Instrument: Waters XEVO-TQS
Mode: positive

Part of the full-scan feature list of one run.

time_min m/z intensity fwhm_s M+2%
7.66 642.382 8.6e7 10 -
7.66 642.574 8.0e7 12 -
7.66 642.446 7.8e7 12 -
7.66 642.510 7.4e7 12 -
7.66 642.254 7.3e7 12 -
7.66 642.318 7.3e7 10 -
7.66 642.190 7.1e7 12 -
7.66 642.638 7.0e7 10 -
7.66 642.126 6.6e7 10 -
7.66 642.702 6.5e7 10 -
7.66 642.062 5.8e7 10 -
7.66 642.766 5.2e7 8 -
7.70 598.528 8.5e7 12 -
7.70 598.272 7.9e7 12 -
7.70 598.144 7.8e7 12 -
7.70 598.400 7.8e7 12 -
7.70 598.336 7.7e7 12 -
7.70 598.464 7.7e7 12 -
7.70 598.208 6.8e7 12 -
7.70 598.080 6.6e7 10 -
7.70 598.592 6.6e7 12 -
7.70 598.656 6.4e7 12 -
7.70 598.720 5.7e7 10 -
7.70 598.016 5.6e7 12 -
7.70 597.952 4.6e7 8 -
7.70 598.784 4.2e7 8 -
7.73 788.601 4.3e7 33 -
7.73 832.326 3.6e7 10 -
7.73 832.582 3.4e7 10 -
7.77 554.353 8.1e7 12 -
7.77 554.289 7.8e7 12 -
7.77 554.225 7.6e7 12 -
7.77 554.545 7.2e7 12 -
7.77 554.417 7.1e7 12 -
7.77 554.161 7.0e7 12 -
7.77 554.481 6.9e7 12 -
7.77 554.097 6.1e7 12 -
7.77 554.609 6.1e7 12 -
7.77 554.673 5.7e7 10 -
7.77 554.033 5.7e7 10 -
7.77 744.621 4.9e7 33 -
7.77 554.737 4.8e7 8 -
7.77 553.969 4.8e7 8 -
7.77 788.665 4.4e7 27 -
7.77 744.108 4.3e7 31 -
7.77 554.801 3.8e7 8 -
7.77 744.044 3.6e7 8 -
7.77 788.729 3.5e7 10 -
7.77 744.813 3.3e7 8 -
7.77 788.089 3.3e7 24 -
7.80 700.640 5.5e7 31 -
7.80 510.306 5.0e7 10 -
7.80 510.242 4.9e7 10 -
7.80 510.562 4.9e7 10 -
7.80 510.370 4.9e7 10 -
7.80 510.434 4.7e7 10 -
7.80 510.177 4.5e7 8 -
7.80 510.113 4.5e7 10 -
7.80 510.498 4.4e7 10 -
7.80 510.049 3.9e7 10 -
7.80 510.626 3.8e7 8 -
7.80 701.152 2.9e7 10 -
7.80 701.344 2.8e7 8 -
7.80 744.877 2.7e7 8 -
7.83 253.876 9.6e7 35 -
7.83 700.704 4.5e7 24 -
7.83 700.768 3.8e7 12 -
7.83 700.832 3.2e7 8 -
7.83 421.376 3.0e7 18 -
7.83 657.747 2.8e7 10 -
7.87 424.193 3.3e7 29 -
7.90 612.420 4.8e7 29 -
7.90 612.356 4.8e7 20 -
7.90 612.292 4.7e7 24 -
7.90 612.484 4.7e7 20 -
7.90 612.164 4.6e7 20 -
7.90 612.548 4.5e7 12 -
7.90 612.228 4.3e7 22 -
7.90 612.612 4.0e7 12 -
7.90 612.036 3.8e7 22 -
7.90 612.676 3.7e7 8 -
7.90 611.972 3.4e7 12 -
7.94 612.100 4.3e7 22 -
7.97 422.144 4.3e7 35 -
7.97 568.374 4.0e7 20 -
7.97 568.310 3.5e7 12 -
7.97 568.246 3.5e7 12 -
7.97 568.438 3.4e7 16 -
7.97 422.208 3.4e7 16 -
7.97 568.118 3.3e7 10 -
7.97 569.654 3.2e7 16 -
7.97 568.502 3.1e7 10 -
7.97 540.204 3.0e7 12 -
7.97 540.140 2.8e7 14 -
8.00 254.068 9.1e7 37 -
8.00 254.325 5.8e7 41 -
8.00 252.468 3.5e7 22 -
8.00 568.182 3.4e7 12 -
8.00 568.054 3.1e7 12 -
8.07 571.639 3.6e7 29 -
8.07 571.831 3.5e7 22 -
8.07 569.782 3.3e7 14 -
8.07 569.846 3.1e7 16 -
8.07 171.528 3.0e7 14 -
8.07 569.718 3.0e7 16 -
8.07 570.038 2.9e7 31 -
8.11 253.428 5.1e7 29 -
8.11 172.232 3.7e7 14 -
8.11 699.935 3.6e7 33 -
8.11 572.087 3.5e7 18 -
8.11 717.093 3.3e7 22 -
8.11 569.526 2.8e7 18 -
8.14 252.340 9.6e7 33 -
8.14 252.404 5.1e7 31 -
8.14 279.361 3.7e7 22 -
8.14 717.413 2.8e7 16 -
8.17 279.041 6.6e7 35 -
8.17 279.105 6.4e7 31 -
8.17 278.913 6.3e7 43 -
8.17 278.657 6.1e7 31 -
8.17 279.169 6.0e7 35 -
8.17 278.977 6.0e7 43 -
8.17 279.233 6.0e7 33 -
8.17 278.785 5.8e7 33 -
8.17 279.297 4.9e7 29 -
8.17 849.418 4.3e7 37 -
8.17 171.848 4.3e7 24 -
8.17 847.946 4.2e7 37 -
8.17 278.529 3.9e7 20 -
8.17 849.546 3.7e7 37 -
8.17 716.836 3.5e7 12 -
8.17 571.767 3.5e7 27 -
8.17 804.798 3.4e7 35 -
8.17 572.023 3.4e7 22 -
8.17 573.880 3.3e7 37 -
8.17 804.926 3.2e7 27 -
8.17 760.945 3.2e7 12 -
8.17 573.944 3.2e7 18 -
8.17 570.102 3.0e7 20 -
8.21 278.849 6.2e7 33 -
8.21 278.721 5.8e7 33 -
8.21 278.593 4.9e7 27 -
8.21 171.912 4.7e7 33 -
8.21 171.976 4.5e7 31 -
8.21 172.040 4.3e7 22 -
8.21 171.720 4.1e7 22 -
8.21 848.778 4.1e7 57 -
8.21 849.354 4.1e7 37 -
8.21 849.610 3.9e7 39 -
8.21 171.656 3.9e7 22 -
8.21 849.226 3.8e7 31 -
8.21 849.290 3.8e7 61 -
8.21 171.784 3.8e7 24 -
8.21 804.990 3.7e7 35 -
8.21 849.162 3.4e7 33 -
8.21 849.034 3.4e7 22 -
8.21 849.674 3.4e7 29 -
8.21 848.970 3.4e7 18 -
8.24 565.621 3.8e7 37 -
8.24 655.442 3.7e7 20 -
8.24 655.378 3.5e7 31 -
8.24 571.703 3.4e7 27 -
8.24 716.772 3.2e7 33 -
8.24 327.064 3.2e7 24 -
8.24 717.156 3.1e7 27 -
8.28 363.432 4.7e7 57 -
8.28 543.533 4.7e7 61 -
8.28 759.921 3.4e7 27 -
8.28 761.009 3.3e7 39 -
8.28 571.511 3.2e7 27 -
8.31 499.358 4.3e7 49 -
8.31 543.661 4.1e7 55 -
8.31 499.166 3.6e7 14 -
8.31 363.496 3.4e7 41 -
8.31 805.502 3.3e7 35 -
8.34 469.651 9.5e7 6 -
8.34 469.138 8.0e7 10 -
8.34 499.486 4.2e7 49 -
8.34 543.277 4.0e7 57 -
8.38 700.063 1.1e8 12 -
8.38 788.089 9.9e7 18 -
8.38 699.999 7.5e7 39 -
8.41 656.146 1.1e8 55 -
8.41 656.786 1.1e8 96 -
8.41 612.292 1.1e8 8 -
8.41 612.356 1.1e8 10 -
8.41 656.914 1.0e8 98 -
8.41 656.082 9.5e7 88 -
8.41 536.235 8.9e7 14 -
8.41 656.018 8.8e7 88 -
8.41 657.106 8.4e7 104 -
8.41 536.299 8.4e7 12 -
8.41 657.170 8.1e7 96 -
8.41 657.234 7.9e7 96 -
8.41 536.363 7.6e7 10 -
8.41 657.362 7.0e7 94 -
8.41 655.954 6.7e7 92 -
8.41 657.426 6.3e7 90 -
8.41 657.554 5.7e7 53 -
8.41 657.490 5.7e7 57 -
8.41 657.618 5.1e7 53 -
8.41 805.438 3.9e7 53 -
8.41 551.280 3.8e7 14 -
8.41 551.152 3.6e7 14 -
8.45 499.294 4.2e7 55 -
8.45 543.085 3.5e7 39 -
8.48 521.574 4.9e7 96 -
8.48 251.443 4.5e7 16 -
8.48 761.393 3.9e7 51 -
8.48 805.310 3.8e7 65 -
8.48 520.997 3.6e7 12 -
8.51 362.535 1.1e8 128 -
8.51 543.213 4.0e7 45 -
8.51 805.182 3.9e7 59 -
8.51 804.862 3.6e7 10 -
8.51 145.913 3.5e7 12 -
8.55 100.252 5.3e7 39 -
8.55 100.060 5.2e7 51 -
8.55 100.124 4.7e7 49 -
8.55 100.188 4.6e7 47 -
8.55 521.638 4.4e7 47 -
8.55 803.966 4.1e7 61 -
8.55 655.826 3.8e7 57 -
8.55 761.522 3.6e7 14 -
8.55 849.162 3.5e7 12 -
8.55 732.457 3.5e7 10 -
8.55 732.329 3.5e7 8 -
8.55 115.942 3.4e7 10 -
8.58 543.341 4.8e7 59 -
8.58 99.932 4.8e7 47 -
8.58 99.996 4.7e7 49 -
8.58 99.740 4.5e7 39 -
8.58 99.868 4.2e7 45 -
8.58 116.006 3.8e7 8 -
8.58 732.393 3.7e7 10 -
8.58 804.798 3.5e7 10 -
8.58 116.070 3.5e7 8 -
8.58 716.772 3.5e7 12 -
8.58 543.149 3.4e7 12 -
8.58 732.137 3.3e7 8 -
8.58 145.721 3.2e7 16 -
8.62 145.977 3.9e7 14 -
8.62 760.817 3.7e7 12 -
8.65 499.422 4.5e7 57 -
8.65 521.125 4.2e7 41 -
8.65 761.137 4.0e7 57 -
8.65 715.940 4.0e7 82 -
8.65 760.753 3.9e7 61 -
8.65 805.374 3.9e7 65 -
8.65 761.265 3.9e7 49 -
8.65 543.725 3.7e7 39 -
8.72 595.455 6.6e7 55 -
8.82 551.984 9.9e7 14 -
8.85 565.557 9.1e7 35 -
8.85 565.365 8.4e7 35 -
8.85 565.429 8.2e7 37 -
8.85 565.493 8.0e7 35 -
8.85 565.301 7.9e7 39 -
8.85 565.621 7.6e7 24 -
8.85 565.237 7.3e7 37 -
8.85 565.685 7.3e7 33 -
8.85 565.749 6.7e7 24 -
8.85 565.109 6.6e7 29 -
8.85 565.813 6.5e7 29 -
8.85 565.173 6.5e7 27 -
8.89 655.250 6.2e7 92 -
8.89 760.753 4.6e7 27 -
8.89 761.393 4.5e7 22 -
8.89 587.388 4.4e7 27 -
8.89 521.061 4.4e7 24 -
8.89 543.277 4.3e7 27 -
8.89 761.329 4.1e7 27 -
8.92 100.124 5.7e7 27 -
8.92 100.188 5.5e7 27 -
8.92 99.868 4.9e7 27 -
8.92 788.281 4.5e7 27 -
8.92 100.316 4.3e7 16 -
8.92 595.519 4.0e7 27 -
8.92 543.149 3.7e7 24 -
8.96 656.850 1.0e8 96 -
8.96 654.545 6.2e7 106 -
8.96 628.617 4.9e7 24 -
8.96 655.890 4.8e7 90 -
8.96 654.481 4.5e7 20 -
8.96 573.175 4.4e7 18 -
8.96 573.303 4.3e7 24 -
8.96 805.246 4.2e7 27 -
8.96 805.182 4.2e7 27 -
8.96 776.310 4.1e7 18 -
8.96 628.681 4.0e7 18 -
8.96 776.246 4.0e7 20 -
8.96 573.239 3.9e7 16 -
8.96 805.374 3.9e7 27 -
8.96 776.374 3.9e7 18 -
8.96 584.379 3.8e7 18 -
8.96 804.990 3.8e7 20 -
8.96 595.583 3.8e7 20 -
8.96 584.187 3.8e7 22 -
8.96 804.926 3.5e7 18 -
8.96 716.964 3.2e7 18 -
8.99 657.042 9.0e7 94 -
8.99 788.345 5.1e7 27 -
8.99 820.610 4.9e7 22 -
8.99 671.959 4.5e7 22 -
8.99 715.940 4.4e7 24 -
8.99 788.537 4.3e7 24 -
8.99 788.601 4.1e7 24 -
8.99 761.201 4.1e7 24 -
8.99 657.490 4.1e7 22 -
8.99 595.327 4.0e7 18 -
8.99 776.438 3.9e7 18 -
8.99 820.098 3.9e7 22 -
8.99 849.418 3.9e7 24 -
8.99 595.391 3.8e7 18 -
8.99 543.725 3.8e7 27 -
8.99 655.506 3.7e7 10 -
8.99 700.640 3.7e7 27 -
8.99 573.111 3.7e7 20 -
8.99 849.034 3.6e7 24 -
8.99 788.665 3.6e7 18 -
8.99 657.682 3.5e7 12 -
8.99 612.228 3.5e7 22 -
8.99 572.983 3.3e7 16 -
9.02 69.384 6.9e7 49 -
9.02 99.996 5.2e7 27 -
9.02 820.482 5.1e7 24 -
9.02 100.060 5.0e7 27 -
9.02 100.252 4.8e7 29 -
9.02 253.940 4.6e7 14 -
9.02 820.546 4.4e7 22 -
9.02 848.778 4.4e7 27 -
9.02 627.977 4.3e7 27 -
9.02 849.226 4.1e7 27 -
9.02 744.493 4.1e7 27 -
9.02 832.582 4.1e7 22 -
9.02 805.310 4.0e7 27 -
9.02 115.878 4.0e7 14 -
9.02 832.518 3.9e7 29 -
9.02 254.197 3.8e7 14 -
9.02 612.292 3.8e7 20 -
9.02 655.698 3.3e7 12 -
9.06 68.487 9.0e7 49 -
9.06 628.041 5.5e7 22 -
9.06 99.932 5.0e7 27 -
9.06 499.294 5.0e7 27 -
9.06 804.734 4.6e7 102 -
9.06 116.070 4.6e7 16 -
9.06 672.663 4.5e7 22 -
9.06 803.966 4.4e7 27 -
9.06 761.073 4.3e7 20 -
9.06 849.098 4.3e7 27 -
9.06 116.263 4.3e7 12 -
9.06 761.137 4.3e7 20 -
9.06 116.199 4.3e7 16 -
9.06 499.358 4.3e7 24 -
9.06 804.798 4.1e7 22 -
9.06 116.006 4.0e7 18 -
9.06 657.554 4.0e7 20 -
9.06 584.315 4.0e7 16 -
9.06 849.546 4.0e7 24 -
9.06 115.942 3.9e7 18 -
9.06 849.162 3.9e7 27 -
9.06 732.265 3.8e7 10 -
9.06 849.482 3.7e7 22 -
9.06 732.457 3.7e7 12 -
9.06 717.349 3.6e7 14 -
9.06 717.028 3.5e7 14 -
9.06 551.600 3.5e7 20 -
9.06 820.738 3.4e7 16 -
9.06 847.946 3.3e7 22 -
9.06 805.630 3.3e7 14 -
9.09 655.314 6.1e7 92 -
9.09 254.068 4.8e7 24 -
9.09 254.004 4.6e7 14 -
9.09 254.132 4.5e7 14 -
9.09 732.329 4.5e7 14 -
9.09 744.236 4.4e7 27 -
9.09 499.486 4.3e7 27 -
9.09 788.217 4.2e7 24 -
9.09 499.550 4.1e7 24 -
9.09 116.135 4.0e7 16 -
9.09 732.393 3.9e7 12 -
9.09 832.390 3.8e7 24 -
9.09 805.054 3.8e7 22 -
9.09 499.230 3.7e7 16 -
9.09 672.727 3.7e7 18 -
9.09 732.201 3.7e7 10 -
9.09 776.182 3.7e7 18 -
9.09 848.842 3.7e7 24 -
9.09 732.137 3.6e7 8 -
9.09 849.674 3.5e7 16 -
9.09 628.745 3.4e7 8 -
9.09 612.420 3.3e7 16 -
9.09 587.324 3.3e7 12 -
9.13 657.298 6.8e7 94 -
9.13 543.405 5.4e7 96 -
9.13 759.985 5.2e7 27 -
9.13 543.341 4.8e7 27 -
9.13 521.253 4.8e7 98 -
9.13 543.597 4.7e7 22 -
